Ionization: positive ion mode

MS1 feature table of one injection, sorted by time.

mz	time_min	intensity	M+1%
565.555	15.80	4.2e1	-
630.597	15.80	4.2e1	-
619.612	15.80	3.9e1	-
651.660	15.80	3.9e1	-
589.555	15.80	3.3e1	-
523.505	15.80	3.0e1	-
556.599	15.80	2.3e1	-
492.459	15.80	2.0e1	-
625.539	15.80	1.2e1	-
149.021	15.80	1.1e1	-
662.659	15.80	5.2e1	-
650.651	15.80	5.0e1	-
560.523	15.80	4.8e1	-
397.215	15.80	4.7e1	-
642.603	15.80	3.6e1	-
535.506	15.80	3.1e1	-
575.528	15.80	2.9e1	-
541.555	15.80	2.6e1	-
534.502	15.81	3.9e1	-
384.355	15.81	3.7e1	-
607.609	15.81	3.4e1	-
245.882	15.81	3.1e1	-
680.701	15.81	2.5e1	-
509.491	15.81	2.1e1	-
102.130	15.81	1.8e1	-
683.626	15.81	1.8e1	-
497.498	15.81	1.4e1	-
760.745	15.81	9.1e0	-
223.991	15.82	3.8e1	-
665.670	15.82	2.5e1	-
676.675	15.83	4.3e1	-
617.588	15.83	3.7e1	-
341.268	15.83	1.2e1	-
457.347	15.83	1.1e1	-
186.984	15.84	3.5e1	-
572.524	15.84	3.3e1	-
633.603	15.84	3.1e1	-
165.991	15.84	2.0e1	-
495.472	15.84	1.7e1	-
658.618	15.85	5.1e1	-
603.574	15.85	3.5e1	-
643.589	15.85	2.4e1	-
115.963	15.85	2.1e1	-
718.696	15.85	2.1e1	-
445.318	15.85	1.9e1	-
443.334	15.85	1.4e1	-
588.551	15.86	5.4e1	-
522.507	15.86	4.2e1	-
619.597	15.86	4.1e1	-
245.880	15.86	3.1e1	-
103.958	15.86	2.4e1	-
670.631	15.86	2.3e1	-
720.739	15.86	2.3e1	-
693.700	15.86	2.1e1	-
715.182	15.86	1.7e1	-
674.655	15.86	4.2e1	-
645.605	15.86	3.0e1	-
677.667	15.86	2.8e1	-
436.378	15.86	1.2e1	-
105.958	15.86	9.1e0	-
593.586	15.87	5.7e1	-
551.537	15.87	5.2e1	-
660.655	15.87	4.4e1	-
607.598	15.87	4.1e1	-
675.647	15.87	2.9e1	-
694.697	15.87	2.7e1	-
533.491	15.87	2.0e1	-
620.618	15.88	5.6e1	-
591.570	15.88	4.4e1	-
560.513	15.88	4.2e1	-
690.694	15.88	4.0e1	-
523.501	15.88	3.2e1	-
117.961	15.88	1.2e1	-
602.568	15.89	5.3e1	-
600.550	15.89	4.2e1	-
659.624	15.89	2.7e1	-
284.919	15.89	2.6e1	-
714.677	15.89	2.5e1	-
493.450	15.89	1.5e1	-
548.524	15.90	5.4e1	-
652.675	15.90	4.0e1	-
542.567	15.90	3.0e1	-
504.449	15.90	1.7e1	-
141.982	15.91	5.1e1	-
651.657	15.91	3.8e1	-
563.541	15.91	3.1e1	-
182.192	15.91	2.8e1	-
521.485	15.91	2.4e1	-
427.377	15.91	1.9e1	-
728.718	15.91	1.7e1	-
363.250	15.91	1.0e1	-
524.525	15.91	5.1e1	-
617.577	15.91	3.1e1	-
661.653	15.91	2.1e1	-
631.596	15.92	3.0e1	-
570.598	15.92	2.9e1	-
715.220	15.92	2.2e1	-
599.528	15.92	2.0e1	-
567.576	15.93	5.4e1	-
140.996	15.93	4.2e1	-
535.515	15.93	3.1e1	-
556.582	15.93	3.0e1	-
245.884	15.93	2.7e1	-
625.659	15.93	2.7e1	-
654.597	15.93	2.4e1	-
704.713	15.93	1.8e1	-
928.229	15.93	1.6e1	-
730.730	15.93	1.5e1	-
105.958	15.93	1.1e1	-
490.443	15.93	1.0e1	-
646.627	15.94	4.8e1	-
595.603	15.94	3.9e1	-
623.626	15.94	3.8e1	-
532.488	15.94	2.5e1	-
509.497	15.94	1.7e1	-
656.609	15.95	3.0e1	-
525.521	15.95	2.9e1	-
357.264	15.95	2.3e1	-
480.453	15.95	2.2e1	-
464.423	15.95	1.8e1	-
644.614	15.96	4.6e1	-
146.982	15.96	4.2e1	-
453.792	15.96	2.2e1	-
701.645	15.96	1.8e1	-
380.342	15.96	1.5e1	-
505.447	15.96	1.4e1	-
244.886	15.96	1.2e1	-
702.684	15.97	3.5e1	-
182.188	15.97	2.6e1	-
535.505	15.97	2.6e1	-
541.551	15.97	2.5e1	-
661.641	15.97	2.1e1	-
486.503	15.97	1.5e1	-
662.660	15.97	4.8e1	-
510.502	15.97	4.5e1	41
621.621	15.97	3.6e1	-
523.509	15.97	2.6e1	-
401.296	15.97	2.2e1	-
429.320	15.97	2.0e1	-
110.022	15.97	1.1e1	-
541.428	15.97	8.8e0	-
560.524	15.98	4.8e1	-
313.236	15.98	2.5e1	-
629.561	15.98	1.9e1	-
492.463	15.98	1.6e1	-
500.519	15.98	1.5e1	-
713.690	15.98	1.5e1	-
491.419	15.98	1.3e1	-
632.611	15.99	5.7e1	-
579.564	15.99	4.6e1	-
539.529	15.99	3.6e1	-
657.608	15.99	3.1e1	-
142.990	15.99	1.8e1	-
136.024	15.99	1.7e1	-
571.498	15.99	1.6e1	-
685.658	15.99	1.5e1	-
543.454	15.99	1.2e1	-
666.685	16.00	3.4e1	-
182.194	16.00	3.2e1	-
575.535	16.00	3.0e1	-
549.515	16.00	2.7e1	-
570.478	16.00	2.3e1	-
728.711	16.00	2.2e1	-
927.246	16.00	2.0e1	-
676.672	16.01	5.5e1	-
567.566	16.01	4.9e1	-
526.543	16.01	3.9e1	-
706.716	16.01	2.5e1	-
558.500	16.01	2.5e1	-
101.011	16.01	1.7e1	-
395.217	16.01	1.6e1	-
507.470	16.01	1.5e1	-
170.101	16.01	1.2e1	-
577.555	16.02	4.7e1	-
591.567	16.02	4.1e1	-
537.506	16.02	3.3e1	-
583.588	16.02	2.8e1	-
712.667	16.02	1.8e1	-
250.183	16.02	1.4e1	-
680.704	16.02	4.1e1	-
633.610	16.02	3.7e1	-
688.670	16.02	3.6e1	-
672.648	16.02	3.4e1	-
293.289	16.02	2.2e1	-
531.453	16.02	1.8e1	-
724.656	16.02	1.3e1	-
371.283	16.02	1.2e1	-
644.614	16.03	5.8e1	-
632.622	16.03	5.8e1	-
579.578	16.03	4.2e1	-
546.497	16.03	3.8e1	-
223.990	16.03	3.1e1	-
611.631	16.03	2.6e1	-
641.593	16.03	2.4e1	-
100.013	16.03	2.3e1	-
401.284	16.03	2.1e1	-
548.516	16.04	5.4e1	-
619.603	16.04	3.6e1	-
626.573	16.04	2.1e1	-
687.661	16.04	1.9e1	-
708.495	16.04	1.2e1	-
141.986	16.05	4.9e1	-
649.647	16.05	3.9e1	-
284.917	16.05	2.6e1	-
559.500	16.05	2.3e1	-
650.661	16.06	5.0e1	-
589.548	16.06	3.5e1	-
572.509	16.06	3.0e1	-
670.629	16.06	2.6e1	-
698.659	16.06	2.2e1	-
664.468	16.06	1.4e1	-
607.599	16.07	4.5e1	-
512.519	16.07	4.2e1	-
677.665	16.07	2.8e1	-
692.704	16.07	2.7e1	-
611.643	16.07	2.3e1	-
715.205	16.07	2.0e1	-
492.459	16.07	1.7e1	-
720.720	16.08	3.1e1	-
498.508	16.08	2.8e1	-
716.698	16.08	2.3e1	-
541.554	16.08	2.1e1	-
273.168	16.08	1.3e1	-
524.515	16.08	5.8e1	-
664.665	16.08	5.1e1	-
565.555	16.08	4.3e1	-
631.596	16.08	3.5e1	-
140.998	16.08	3.4e1	-
523.500	16.08	2.7e1	-
598.641	16.08	2.5e1	-
693.687	16.08	1.9e1	-
509.495	16.08	1.8e1	-
484.492	16.08	1.7e1	-
636.650	16.09	5.3e1	-
660.653	16.09	5.0e1	-
579.566	16.09	4.7e1	-
243.889	16.09	4.7e1	-
617.581	16.09	3.7e1	-
643.611	16.09	3.0e1	-
730.726	16.09	2.4e1	-
518.477	16.09	2.2e1	-
521.491	16.09	2.1e1	-
385.285	16.09	2.1e1	-
503.424	16.09	1.5e1	-
605.579	16.10	4.5e1	-
635.627	16.10	4.1e1	-
642.588	16.10	3.6e1	-
494.465	16.10	2.7e1	-
610.621	16.11	5.7e1	-
406.337	16.11	4.5e1	-
586.543	16.11	3.9e1	-
640.672	16.11	2.6e1	-
142.995	16.11	2.4e1	-
542.470	16.11	1.8e1	-
534.495	16.12	5.1e1	-
674.660	16.12	5.0e1	-
520.486	16.12	3.7e1	-
401.285	16.12	2.7e1	-
245.880	16.12	2.1e1	-
669.604	16.12	1.7e1	-
632.605	16.13	5.6e1	-
660.636	16.13	5.5e1	-
623.633	16.13	4.2e1	-
537.516	16.13	3.6e1	-
496.484	16.13	3.4e1	-
556.579	16.13	2.4e1	-
643.585	16.13	2.2e1	-
585.512	16.13	1.7e1	-
574.537	16.13	4.7e1	-
567.561	16.13	4.5e1	-
614.554	16.13	4.0e1	-
628.582	16.13	3.7e1	-
716.684	16.13	2.6e1	-
613.540	16.13	2.6e1	-
313.234	16.13	2.4e1	-
611.631	16.13	2.4e1	-
573.516	16.13	2.4e1	-
427.326	16.13	1.3e1	-
102.095	16.13	1.1e1	-
548.523	16.14	4.8e1	-
577.543	16.14	4.5e1	-
508.486	16.14	3.4e1	-
673.626	16.14	2.8e1	-
522.507	16.15	5.2e1	-
588.545	16.15	5.1e1	-
591.558	16.15	4.9e1	-
676.665	16.15	3.9e1	-
553.546	16.15	3.8e1	-
663.656	16.15	3.2e1	-
509.491	16.15	2.6e1	-
223.993	16.15	2.2e1	-
681.721	16.15	1.4e1	-
551.530	16.16	4.2e1	-
563.539	16.16	4.0e1	-
589.545	16.16	3.6e1	-
575.522	16.16	3.4e1	-
612.554	16.16	2.8e1	-
506.475	16.16	2.6e1	-
105.956	16.16	1.7e1	-
473.352	16.16	1.5e1	-
562.532	16.17	5.7e1	-
644.602	16.17	4.7e1	-
310.309	16.17	2.8e1	-
714.685	16.17	2.4e1	-
570.603	16.17	2.4e1	-
301.149	16.17	9.0e0	-
591.567	16.18	5.1e1	-
675.669	16.18	2.6e1	-
443.342	16.18	1.8e1	-
597.504	16.18	1.3e1	-
536.521	16.19	5.8e1	-
146.985	16.19	3.3e1	-
547.506	16.19	2.4e1	-
102.129	16.19	2.2e1	-
720.743	16.19	2.1e1	-
186.983	16.19	1.6e1	-
540.542	16.19	5.0e1	-
619.591	16.19	4.4e1	-
629.573	16.19	3.8e1	-
708.527	16.19	1.6e1	-
524.527	16.20	5.0e1	-
704.709	16.20	4.0e1	-
670.623	16.20	3.3e1	-
408.367	16.20	1.7e1	-
335.283	16.20	1.1e1	-
630.597	16.21	5.0e1	-
560.513	16.21	4.5e1	-
603.578	16.21	3.8e1	-
526.538	16.21	3.7e1	-
677.686	16.21	3.2e1	-
413.277	16.21	2.7e1	-
339.343	16.21	2.1e1	-
487.359	16.21	1.9e1	-
927.258	16.21	1.7e1	-
724.682	16.21	1.3e1	-
652.662	16.22	5.7e1	-
646.625	16.22	5.7e1	-
567.571	16.22	5.1e1	-
650.665	16.22	5.0e1	58
706.717	16.22	3.2e1	-
597.618	16.22	3.0e1	-
584.601	16.22	2.8e1	-
689.678	16.22	2.7e1	-
385.294	16.22	2.6e1	-
136.025	16.22	2.1e1	-
468.400	16.22	2.1e1	-
507.477	16.22	1.8e1	-
511.509	16.22	1.7e1	-
542.441	16.22	1.4e1	-
101.509	16.22	8.1e0	-
609.623	16.23	3.8e1	-
223.989	16.23	2.2e1	-
660.639	16.24	5.6e1	-
642.587	16.24	4.5e1	-
574.538	16.24	4.4e1	-
553.553	16.24	3.7e1	-
525.524	16.24	2.8e1	-
690.683	16.24	3.7e1	-
520.485	16.24	2.8e1	-
124.086	16.24	1.2e1	-
512.511	16.25	4.3e1	-
647.620	16.25	3.5e1	-
313.236	16.25	2.8e1	-
760.753	16.25	1.6e1	-
517.433	16.25	1.4e1	-
352.316	16.25	1.3e1	-
184.985	16.26	4.8e1	-
595.599	16.26	4.8e1	-
565.546	16.26	4.0e1	-
182.195	16.26	3.7e1	-
601.537	16.26	3.0e1	-
714.679	16.26	2.6e1	-
575.421	16.26	2.1e1	-
341.266	16.26	1.6e1	-
602.558	16.27	5.3e1	-
560.523	16.27	4.7e1	-
637.635	16.27	3.3e1	-
586.531	16.27	3.3e1	-
656.615	16.27	3.2e1	-
535.501	16.27	2.5e1	-
504.438	16.27	1.8e1	-
480.449	16.27	1.7e1	-
610.618	16.28	5.8e1	-
638.658	16.28	5.3e1	-
588.548	16.28	5.0e1	-
537.514	16.28	3.1e1	-
698.679	16.28	2.0e1	-
927.222	16.28	1.2e1	-
335.290	16.28	1.2e1	-
569.470	16.28	1.2e1	-
621.602	16.29	4.9e1	-
357.265	16.29	4.3e1	-
666.688	16.29	4.2e1	-
401.299	16.29	3.3e1	-
556.575	16.29	2.9e1	-
511.518	16.29	1.4e1	-
648.627	16.30	5.6e1	-
510.497	16.30	3.9e1	-
600.539	16.30	3.9e1	-
561.519	16.30	3.4e1	-
